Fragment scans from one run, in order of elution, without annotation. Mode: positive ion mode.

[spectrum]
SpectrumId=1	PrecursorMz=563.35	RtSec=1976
     ProductMz  Abundance [%]
        257.35              9
        281.39             30
        282.51              7
        307.35              8
        320.17              9
        335.67             13
        338.54             14
        343.08              8
        354.94              9
        379.37              7
        391.32             11
        403.50             17
        419.54              8
        427.17             45
        433.48              9
        437.15             27
        443.46              9
        473.75             20
        475.31             13
        487.51              7
        495.05             72
        498.46             26
        503.46             21
        504.53              8
        505.58             24
        506.34              8
        513.26             11
        527.69             10
        530.50            100
        531.46             24
        535.02              9
        544.80             21
        545.74             25
        547.93             16
        553.92             12
        563.59             33

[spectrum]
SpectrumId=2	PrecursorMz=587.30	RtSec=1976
     ProductMz  Abundance [%]
        195.32             18
        265.17             15
        292.43             11
        293.12             36
        303.40             11
        306.54             20
        315.30             40
        333.40             30
        335.85             74
        349.29            100
        353.22             35
        363.43             26
        373.27             22
        377.13             12
        385.17             39
        398.24             18
        399.20             29
        437.27             40
        470.80             46
        496.28             26
        499.47             40
        512.68             14
        519.19             58
        523.23             14
        525.67             21
        527.37             46
        529.59             41
        543.80             73
        544.60             29
        547.54             27
        548.57             16
        554.22             22
        555.80             83
        568.78             16
        576.88             97
        581.68             86

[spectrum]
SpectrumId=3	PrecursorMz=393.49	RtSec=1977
     ProductMz  Abundance [%]
        133.96              2
        209.07              3
        242.94              2
        251.34              2
        257.15              3
        263.18              3
        267.19              2
        268.15             13
        277.41              2
        279.23              5
        280.21              2
        281.22              9
        290.32             16
        291.21              6
        297.43              4
        308.50              2
        315.35              4
        318.28             10
        322.46              4
        325.22              8
        331.32              3
        333.30             13
        334.29              4
        335.31             38
        336.34              8
        347.48              3
        349.19              4
        352.38             31
        357.41              3
        360.21              3
        361.30             20
        362.27              5
        371.46              5
        375.42             13
        376.50              5
        393.27            100

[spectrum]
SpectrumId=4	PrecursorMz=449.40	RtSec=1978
     ProductMz  Abundance [%]
        141.22              8
        142.63             12
        195.04             12
        203.15             19
        223.05             10
        237.14              9
        238.16             19
        280.17             13
        281.15             19
        283.37             14
        319.11             11
        322.13             29
        337.27             55
        345.23             17
        346.34             19
        347.35             19
        351.33              8
        361.30             39
        363.44              8
        364.40             45
        365.41             43
        381.01             78
        382.08             17
        387.80             25
        389.41             20
        391.48             42
        403.16             22
        408.17             70
        413.11              8
        417.28             59
        418.06             12
        426.17             17
        431.38             52
        432.83            100
        433.48             10
        449.14              8

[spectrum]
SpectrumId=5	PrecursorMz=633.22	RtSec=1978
     ProductMz  Abundance [%]
        211.14             36
        232.09             47
        255.23             25
        265.01             55
        302.29             19
        334.84             69
        355.26             16
        363.51             16
        376.11             31
        405.45             36
        406.43             24
        411.52             42
        418.49             19
        429.09             25
        433.28             76
        433.88             42
        439.42             16
        461.44             72
        484.28             15
        489.43             44
        497.03             15
        501.16             49
        520.19             50
        551.21             18
        557.56             29
        564.85             56
        565.50             21
        573.54             75
        582.51             19
        586.91             18
        601.05             61
        601.80             33
        603.91             15
        612.12             28
        615.36             36
        633.40            100

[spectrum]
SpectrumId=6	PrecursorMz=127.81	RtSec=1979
     ProductMz  Abundance [%]
         81.88              2
         94.94              3
         95.87              5
         97.88            100
         99.84             18
        109.00             12
        109.96              9
        113.82              6
        127.94              2

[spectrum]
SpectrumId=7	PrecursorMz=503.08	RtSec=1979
     ProductMz  Abundance [%]
        191.27              7
        205.21              7
        221.11             20
        247.20             10
        275.29              7
        281.01            100
        298.84             23
        316.76             14
        356.27             15
        357.24             17
        366.93             16
        382.38             27
        385.24             14
        386.35              9
        414.08             18
        414.97             46
        435.10             21
        436.53              9
        438.27              7
        439.38              9
        442.66             10
        444.35              8
        445.43             12
        448.70             11
        451.06             15
        457.11             14
        459.11             15
        467.12             32
        468.12             15
        470.47             18
        471.38             65
        472.97             16
        484.45             10
        485.35             41
        493.30             38
        494.43             15

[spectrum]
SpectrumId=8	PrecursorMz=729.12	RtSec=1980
     ProductMz  Abundance [%]
        239.20             20
        309.26             21
        330.02             31
        374.86             19
        376.90             23
        391.05             20
        477.49             25
        502.60             27
        523.71             14
        551.37             17
        591.12             14
        592.83             63
        598.49             15
        603.00             28
        627.64             21
        641.64             17
        645.26             25
        651.93             51
        660.59             46
        661.41             67
        662.67             34
        667.88             73
        669.83            100
        670.82             55
        671.62             25
        673.19             18
        678.77             14
        684.69             53
        697.98             77
        699.58             52
        705.88             17
        710.56             40
        711.78             31
        714.67             16
        719.49             18
        729.34             55

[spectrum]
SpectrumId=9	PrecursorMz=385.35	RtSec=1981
     ProductMz  Abundance [%]
        134.97              6
        145.11              3
        189.16              7
        197.03              3
        197.90              3
        199.10              6
        227.20              6
        230.90              3
        248.87              5
        253.17             13
        254.18              5
        266.17              4
        268.45             15
        281.03              3
        283.33              7
        286.37              5
        294.96              5
        297.26              8
        307.37              8
        309.19              5
        310.45              5
        311.36              3
        313.35              4
        316.99             26
        323.35              6
        324.44             39
        327.21              9
        347.15              4
        349.32             14
        353.19            100
        365.88              9
        366.51             16
        367.44             16
        372.80              4
        376.28              6
        385.19             26

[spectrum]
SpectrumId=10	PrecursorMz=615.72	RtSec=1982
     ProductMz  Abundance [%]
        177.06              7
        178.91             73
        180.03              5
        194.93             25
        196.05              3
        197.07              2
        263.11              8
        277.03              2
        279.15             32
        280.16              9
        333.50              3
        363.30             74
        364.23             22
        371.35              3
        390.82              2
        419.34              3
        447.40              4
        479.08              8
        488.95              3
        507.41              3
        531.52            100
        532.51             37
        547.00              6
        583.42              4
        585.75              2
        587.04              3
        597.79              2
        599.77              2
        615.40              7

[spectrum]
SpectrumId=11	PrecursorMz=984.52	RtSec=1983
     ProductMz  Abundance [%]
        281.14             47
        281.99             15
        283.01             63
        327.15             31
        341.02             50
        342.18             34
        343.19             46
        344.21             50
        355.39             28
        417.02             18
        428.99             20
        430.05             32
        431.24             43
        432.18             21
        433.08             18
        504.28             32
        505.09             20
        506.09             29
        507.15             24
        768.28             17
        786.68             14
        809.77             15
        811.93             31
        870.06             20
        879.68             19
        883.86             16
        895.70             16
        910.18             15
        923.28             20
        924.10             60
        925.32             52
        926.04             50
        927.25             15
        937.67             30
        965.92            100
        967.06             14

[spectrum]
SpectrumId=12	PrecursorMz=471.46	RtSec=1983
     ProductMz  Abundance [%]
        134.93              5
        170.78             11
        212.90              6
        219.18             38
        237.00             15
        293.28              4
        300.41              6
        315.50             10
        325.66             10
        329.28             85
        330.28            100
        331.27             16
        341.30              5
        343.40              7
        357.41              8
        371.22              6
        383.30              8
        387.43             33
        396.30              5
        397.75              6
        399.43              9
        403.19             24
        404.09              8
        405.07             18
        407.05              8
        413.33             16
        424.33              4
        425.15              4
        425.80              5
        438.92             22
        439.56             41
        442.28              4
        453.51             13
        455.81              8
        464.86              9
        471.30             26

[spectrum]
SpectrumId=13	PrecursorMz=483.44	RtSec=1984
     ProductMz  Abundance [%]
        170.91              8
        240.75              9
        254.14              5
        276.64              5
        283.42             11
        293.27              5
        313.34              4
        329.26            100
        330.01              8
        341.19              8
        343.31             81
        347.23              5
        355.37              7
        357.31              9
        369.39              4
        371.28              5
        385.53              4
        393.26              6
        397.27              4
        414.58             17
        415.21             57
        420.58              4
        423.30              8
        424.48             10
        425.16              8
        428.65              4
        436.18             15
        437.38              4
        441.00              7
        441.72              5
        450.66             27
        451.49             23
        464.40             12
        465.33             13
        470.40              4
        483.27             17

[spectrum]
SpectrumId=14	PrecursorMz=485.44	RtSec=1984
     ProductMz  Abundance [%]
        199.20             23
        203.19             10
        209.92             17
        245.25              8
        257.13              9
        313.19             14
        315.10             34
        323.23             13
        329.22            100
        330.20             78
        343.53             37
        344.29             84
        345.17             39
        347.47             15
        355.13             17
        357.42              9
        359.06             13
        360.44             13
        373.22              9
        382.18             14
        417.28             67
        418.13             10
        425.10             23
        426.35             18
        427.34             41
        438.88             10
        443.71              8
        449.09              8
        452.73             28
        453.39             59
        457.38              8
        466.69             14
        467.43             34
        468.43             37
        476.13             11
        485.61             25

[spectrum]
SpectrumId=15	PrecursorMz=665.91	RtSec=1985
     ProductMz  Abundance [%]
        232.92             16
        254.04             17
        284.34             31
        309.50             13
        311.22             15
        329.16             29
        337.44             14
        353.26             15
        358.68             25
        371.28             18
        386.37             19
        409.52             17
        435.37             13
        521.88             31
        526.54             16
        529.04             40
        543.84             17
        545.57             20
        553.40             31
        564.12             13
        597.06             53
        598.30             33
        605.09             16
        607.65             18
        608.82             27
        609.48             24
        613.50             15
        618.80             17
        633.44            100
        635.79             25
        645.30             13
        647.47             36
        648.78             15
        649.79             13
        656.77             13
        666.02             34

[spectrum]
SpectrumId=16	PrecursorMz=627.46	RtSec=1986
     ProductMz  Abundance [%]
        251.42              2
        262.81              2
        282.72              4
        291.56              3
        326.83              6
        330.82              4
        332.13              2
        355.30              5
        357.22              2
        382.40              3
        388.63              2
        399.16              3
        411.75              3
        449.64              6
        486.23              8
        487.64              3
        490.94             20
        492.31              3
        495.42              4
        499.16              4
        500.47              8
        522.36              2
        553.23              2
        559.15              7
        568.73              2
        569.53             14
        572.70              3
        594.36             10
        595.56             21
        596.90              5
        608.88              7
        610.65              6
        611.65             13
        617.56              2
        620.74              4
        627.50            100

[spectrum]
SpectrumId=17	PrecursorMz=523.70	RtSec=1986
     ProductMz  Abundance [%]
        181.05              4
        183.23              8
        207.96              5
        211.14              6
        217.14              4
        256.37              4
        270.39             36
        271.36             11
        277.21              5
        298.47             49
        299.49              8
        300.51              6
        319.12              4
        326.11              5
        351.21              5
        357.23              4
        387.19             14
        398.28              4
        407.48              5
        409.53              4
        417.09              4
        435.55              5
        439.21              5
        449.38              7
        455.14            100
        456.32              6
        463.39             10
        465.51              4
        477.72              8
        479.29              4
        490.96             13
        491.59             22
        492.53             11
        505.49             13
        508.93              9
        523.61             88

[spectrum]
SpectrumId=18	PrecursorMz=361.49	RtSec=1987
     ProductMz  Abundance [%]
        119.03             15
        123.16             25
        178.75             14
        181.07             11
        193.05             16
        205.00             20
        207.03             14
        226.25             16
        227.27             44
        232.95             20
        240.28             26
        253.24             38
        259.20             54
        261.08             22
        262.23             42
        263.19             38
        268.23             54
        269.33             28
        271.43             19
        277.01             41
        283.26             19
        287.18             34
        290.51             43
        293.03             22
        301.01             26
        303.36             28
        304.42             14
        315.29             21
        316.27             39
        317.28             42
        318.50            100
        321.42             41
        324.66             34
        329.12             65
        332.90             26
        343.29             52

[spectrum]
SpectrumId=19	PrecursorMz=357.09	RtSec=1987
     ProductMz  Abundance [%]
        139.15              7
        142.73             15
        144.91              7
        156.82              7
        193.05              7
        197.13             16
        198.02              9
        199.03              7
        224.97             10
        254.25             13
        265.00             17
        266.93             52
        268.06             58
        269.01            100
        276.28              9
        278.26              9
        283.20             15
        285.25             10
        286.19             16
        287.03             31
        288.89             27
        295.31             17
        311.22             19
        313.26             43
        319.29              8
        321.31             14
        323.29             10
        324.23             97
        325.21             77
        326.67              8
        328.25             14
        338.32             62
        339.25             11
        341.18             13
        343.15              9
        357.21             21

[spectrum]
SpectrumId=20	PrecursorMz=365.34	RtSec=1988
     ProductMz  Abundance [%]
        125.90              3
        160.99              2
        168.81              5
        183.11              3
        185.07             52
        197.07              4
        203.05            100
        213.26              3
        221.21              4
        237.18              2
        243.09              6
        262.26             63
        265.22              4
        277.16             10
        281.53              3
        287.08              6
        289.35              2
        290.05              3
        291.20              2
        297.21             13
        298.13              4
        302.51              4
        303.41              4
        305.25             20
        307.32             53
        319.09              8
        320.32              6
        321.34              7
        323.35              3
        333.18             55
        335.30              6
        345.07              2
        347.29             34
        348.13              5
        348.81              4
        365.24              5

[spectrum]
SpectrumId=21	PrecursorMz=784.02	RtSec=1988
     ProductMz  Abundance [%]
        281.09             14
        307.13             13
        431.34             15
        437.07             14
        515.35             12
        529.51             19
        531.59            100
        532.61             17
        561.16             19
        602.71             61
        611.47             10
        624.24             21
        631.20             13
        641.60             27
        647.05             11
        683.99             14
        693.19             10
        699.41             27
        700.18             18
        709.65             25
        714.89             52
        723.10             12
        723.99             26
        724.85             18
        725.77             50
        726.84             73
        744.53             18
        747.92             20
        748.59             17
        751.70             32
        759.21             11
        765.78             60
        767.21             52
        767.99             26
        768.81             25
        783.74             21

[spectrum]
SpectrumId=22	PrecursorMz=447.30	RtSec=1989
     ProductMz  Abundance [%]
        140.80             20
        149.06              9
        179.07              4
        189.16              3
        195.15              5
        201.26              4
        243.02              2
        272.04              3
        279.09             26
        288.14              8
        289.05             28
        307.04             14
        310.86             12
        325.54              4
        342.24              2
        343.15              9
        356.90              2
        363.40            100
        378.83             48
        379.46              2
        383.25              2
        386.07              4
        387.08              6
        389.46              9
        401.40              9
        403.23              2
        410.79              6
        411.44              3
        414.63              6
        415.54              4
        416.47              7
        428.64              9
        429.43             20
        431.11             33
        447.39              7

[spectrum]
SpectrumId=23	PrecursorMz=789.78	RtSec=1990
     ProductMz  Abundance [%]
        333.51             10
        505.36             56
        506.48              8
        533.57             36
        541.83             18
        569.23             11
        579.78             19
        584.37              6
        601.75             25
        606.10              7
        616.72             11
        634.72             12
        638.63             25
        641.46             10
        652.94             19
        653.66             10
        663.52             16
        701.70             12
        704.00              8
        705.21             17
        714.72              7
        721.13             12
        721.84             11
        727.82              7
        729.61              9
        744.39             17
        745.27             13
        747.62             10
        749.11              6
        753.53             12
        756.70             13
        757.73             15
        758.51             14
        770.80             10
        771.61             30
        789.49            100

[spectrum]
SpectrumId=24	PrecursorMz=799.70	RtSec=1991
     ProductMz  Abundance [%]
        518.03              2
        519.42            100
        520.43             20
        521.40             76
        522.21             10
        525.34              3
        547.75              2
        570.57              7
        583.01              2
        594.92              3
        605.41              2
        625.71              3
        656.73              2
        662.96              8
        691.13              3
        711.26              6
        711.95              3
        721.53              2
        725.67              5
        731.36              6
        736.76              2
        739.89             10
        740.77             17
        741.95             24
        746.90              4
        753.92              2
        755.06              4
        767.17              2
        767.96             10
        780.73              6
        781.71              8
        799.70              2

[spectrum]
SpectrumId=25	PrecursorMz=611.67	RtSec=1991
     ProductMz  Abundance [%]
        260.50              5
        268.25              2
        283.41              2
        291.32             14
        329.21              4
        345.02              3
        355.08              8
        423.55              2
        443.38              3
        468.21              2
        471.54              2
        473.80              4
        474.75              8
        483.56             12
        485.41              7
        488.68              2
        493.76              3
        496.67              2
        522.16              2
        526.48              3
        533.49              6
        540.83              3
        543.16             14
        544.22              3
        549.46              2
        550.70              9
        551.56              3
        565.37              3
        574.57              2
        578.10              2
        579.44             25
        580.63              4
        592.50              4
        595.80             18
        602.60              4
        611.60            100

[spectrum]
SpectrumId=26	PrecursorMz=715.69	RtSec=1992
     ProductMz  Abundance [%]
        264.78              8
        321.16              6
        331.57              5
        411.40              4
        415.54              5
        446.45              5
        468.60              5
        475.15              5
        487.31              8
        490.51              4
        497.37             34
        498.44             11
        543.77              6
        551.65              5
        560.55              6
        565.30              4
        573.66              8
        578.99             15
        588.69              5
        607.73             17
        625.54              4
        626.70              4
        627.48              6
        631.07              4
        641.58              8
        647.06             32
        647.99              9
        655.35             17
        656.49              9
        657.55             14
        665.62              5
        682.51             22
        683.69             14
        684.46              8
        697.72             31
        715.50            100

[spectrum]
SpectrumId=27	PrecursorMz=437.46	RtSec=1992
     ProductMz  Abundance [%]
        182.77              2
        241.13              3
        293.14              6
        299.28              2
        301.30             40
        309.31              3
        326.10              3
        349.24              3
        353.20              8
        354.14              5
        361.31              2
        369.23            100
        375.19              3
        377.08             11
        379.25             10
        395.41              2
        396.27              3
        405.26             12
        419.27              5
        437.41             89

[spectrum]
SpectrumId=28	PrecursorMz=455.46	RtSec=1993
     ProductMz  Abundance [%]
        189.18              4
        252.00              7
        255.16              3
        267.31             12
        269.88              4
        283.27              3
        285.34              8
        294.14              5
        295.01              5
        296.83              3
        309.18              5
        311.02              7
        315.32             27
        319.51              7
        327.30              4
        328.55              6
        329.28             64
        330.37              3
        343.33              6
        353.15              4
        367.31             17
        375.58              8
        380.39             10
        385.35              7
        387.12            100
        395.37             10
        397.24             17
        419.24              4
        422.73             13
        423.40             58
        425.51              8
        437.59              6
        438.39              6
        443.34              6
        446.49             16
        455.21              4

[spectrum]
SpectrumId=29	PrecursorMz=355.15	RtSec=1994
     ProductMz  Abundance [%]
        142.81             22
        161.11              2
        185.19              2
        197.06              6
        200.77              2
        213.40              3
        218.82             15
        223.07              4
        253.00              6
        254.08              9
        255.16              3
        267.11            100
        269.08              4
        280.56              4
        284.49              6
        285.09             21
        286.41              2
        287.23             14
        288.97              3
        295.33              8
        297.15              3
        311.15             11
        314.15              2
        319.42              2
        323.26             26
        337.23              8
        339.00              3
        340.41              3
        355.46              3

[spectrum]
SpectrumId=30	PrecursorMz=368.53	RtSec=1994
     ProductMz  Abundance [%]
        142.97              4
        164.13              2
        176.98              4
        181.06              2
        197.19              3
        209.89              4
        231.06              4
        232.87              8
        244.24              7
        281.27              3
        284.13              3
        285.99              6
        292.27              2
        297.37              3
        300.30             29
        301.29             28
        304.05              4
        305.48              5
        306.23              6
        307.24              5
        309.20              7
        310.21             10
        319.35              4
        323.49              8
        324.81             12
        327.07             18
        332.27              8
        333.36              9
        336.23             19
        337.26            100
        345.43              3
        349.88              3
        350.80              5
        351.40              3
        354.84              3
        368.45             85

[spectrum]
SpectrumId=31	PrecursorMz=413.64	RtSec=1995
     ProductMz  Abundance [%]
        170.94              4
        188.83              4
        267.22              2
        273.22              2
        276.82              3
        301.16            100
        302.23             12
        329.14              7
        339.52              4
        345.05             12
        346.01              3
        355.31              3
        381.30             24
        382.45              8
        383.80              4
        395.36              5
        413.24              4

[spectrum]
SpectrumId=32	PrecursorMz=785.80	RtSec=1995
     ProductMz  Abundance [%]
        333.47              7
        483.55             19
        484.41              6
        529.59             13
        531.66             20
        532.55             36
        533.62              8
        543.26              9
        569.54              5
        580.61              9
        648.42              7
        649.07              7
        663.78             16
        665.57              5
        675.32              7
        684.96              7
        697.60             11
        699.57              8
        700.90              9
        711.29             18
        712.84              6
        717.18             20
        724.40              6
        725.80            100
        726.83             31
        727.80             47
        744.98             14
        749.85             13
        751.47             12
        753.08             10
        753.90             26
        766.81             16
        767.79             24
        768.72             12
        769.77             10
        785.83             28

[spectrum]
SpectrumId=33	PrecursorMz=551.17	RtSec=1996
     ProductMz  Abundance [%]
        183.48              6
        232.24              5
        267.32              6
        271.91              5
        277.23              5
        281.30              8
        282.34              9
        295.39             21
        296.45              7
        298.36             62
        299.32             17
        300.59              6
        313.16              6
        346.96              4
        349.36              6
        357.34              4
        369.30              4
        415.12              4
        425.29             20
        433.73              7
        438.54              8
        439.44              4
        465.21              5
        466.60              5
        482.38              7
        483.21             41
        491.47              8
        493.45              4
        501.51              4
        518.67              5
        519.38             11
        532.39              4
        533.70              9
        534.71              5
        542.63              9
        550.86            100

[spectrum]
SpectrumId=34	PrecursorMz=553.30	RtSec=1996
     ProductMz  Abundance [%]
        254.13              5
        281.14              5
        282.28              6
        298.62              4
        299.49             10
        309.14              6
        313.28            100
        314.42              4
        361.46              4
        417.18              8
        427.33              4
        428.16              3
        435.36              4
        453.14              4
        465.21              5
        480.57              7
        485.00             26
        485.71              7
        490.42              3
        492.41              6
        493.41             39
        495.32              6
        501.62              5
        506.40              6
        507.69              9
        509.27              3
        516.49              4
        520.75              6
        521.57             24
        534.62              9
        535.50              9
        537.28              9
        538.34             10
        541.04              6
        544.34              5
        553.52             13

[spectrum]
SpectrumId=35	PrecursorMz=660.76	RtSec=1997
     ProductMz  Abundance [%]
        210.38             10
        232.15              5
        254.08             10
        280.45             18
        393.19             16
        405.30             21
        406.66              7
        423.14              6
        424.08              6
        428.33              5
        435.00              7
        461.32             14
        523.17              5
        524.01              4
        541.79             10
        589.60              5
        592.06             13
        593.00             15
        596.68              9
        602.70              5
        603.60              8
        614.40              7
        619.71              7
        625.55             80
        627.43              9
        628.49             14
        629.60             13
        641.99             17
        642.75            100
        643.60             54
        644.97             33
        645.98             14
        650.05             18
        651.56             10
        652.65              5
        660.60             11

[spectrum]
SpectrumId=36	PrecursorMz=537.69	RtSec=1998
     ProductMz  Abundance [%]
        169.07              3
        277.27              4
        281.37            100
        282.42             36
        295.29              3
        299.33             22
        357.26              2
        369.32              4
        370.96              3
        385.11              3
        401.06             12
        407.54              2
        409.02              2
        410.86              3
        423.87              3
        438.29              2
        450.41              7
        451.51              4
        453.07              2
        462.43              2
        469.26             57
        470.22             14
        474.86              3
        477.44              4
        479.46              3
        487.40              2
        505.24              9
        506.52              4
        518.80              5
        519.67              9
        528.63              6
        537.55              5

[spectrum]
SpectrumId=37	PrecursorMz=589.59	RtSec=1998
     ProductMz  Abundance [%]
        177.04              3
        235.22              4
        283.39              4
        285.13              4
        292.65             11
        333.20              8
        358.39              5
        385.25              4
        413.37              5
        421.18              3
        423.53              3
        453.10             27
        469.39              4
        470.69              4
        475.56              4
        485.16              6
        489.79              3
        501.87              3
        502.65              3
        503.46              5
        505.47              3
        509.61              3
        521.19            100
        527.55              3
        531.61              7
        545.73              4
        552.70              3
        554.90              3
        556.42              5
        557.52             20
        559.46              8
        570.75             11
        571.64             18
        572.62              8
        582.47              9
        589.60             43

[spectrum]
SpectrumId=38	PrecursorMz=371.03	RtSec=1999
     ProductMz  Abundance [%]
        111.01              4
        177.12              8
        195.18              7
        204.07              3
        212.26              5
        217.16              3
        234.93              5
        239.26              5
        252.14              3
        255.34              4
        268.22            100
        269.11              4
        279.39              3
        282.31              4
        287.09              4
        297.39              4
        299.47              8
        301.24             16
        302.19             37
        303.07              5
        308.99              5
        310.33             18
        311.24              8
        313.32              5
        322.56              5
        327.34              4
        328.10              5
        329.07             17
        335.35              8
        338.24             45
        339.32             64
        352.27             12
        353.25             12
        355.06             86
        355.96              3
        362.98             13

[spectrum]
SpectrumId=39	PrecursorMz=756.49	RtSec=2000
     ProductMz  Abundance [%]
        454.46             12
        469.44              7
        475.49              6
        479.54              7
        483.53             19
        489.88              9
        506.52             16
        515.81              8
        516.41              7
        533.01              8
        551.41              8
        569.95              7
        584.30              7
        587.48              9
        597.73              6
        602.57             13
        620.06             15
        657.00              8
        665.93              7
        670.68              7
        675.03             13
        688.29             21
        689.64             10
        697.83            100
        698.75             30
        717.77              8
        721.64             22
        723.70             42
        724.51             10
        732.15             40
        732.75              9
        737.96             15
        738.84             31
        739.54             11
        746.59             20
        756.76             67

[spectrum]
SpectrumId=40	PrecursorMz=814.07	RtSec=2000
     ProductMz  Abundance [%]
        321.27              6
        478.68              8
        501.73              7
        528.55              7
        546.64             16
        549.50              6
        585.49              7
        646.24              8
        676.70             16
        681.07              8
        686.68              6
        697.79              9
        711.70             10
        713.84              7
        725.72             10
        727.73              9
        729.24              8
        730.67              9
        739.72             14
        741.98              6
        745.22              6
        746.36              5
        751.87             26
        753.82            100
        755.20             16
        755.89             64
        757.06             19
        767.65              8
        775.78              8
        778.05             10
        781.73             15
        783.20             27
        783.91             10
        795.95             48
        797.02              7
        807.35             14

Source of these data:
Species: Actaea racemosa
MS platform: LTQ XL
Preparation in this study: Plant material and supplements extracted; some extracts fractionated by water-methanol steps; analysed by LC-MS/MS on an LTQ XL.
This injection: material: commercial supplement
Project: Analysis of botanicals and botanical supplements by LC-MS/MS-based molecular networking: approaches for annotating plant metabolites and authentication
Accession: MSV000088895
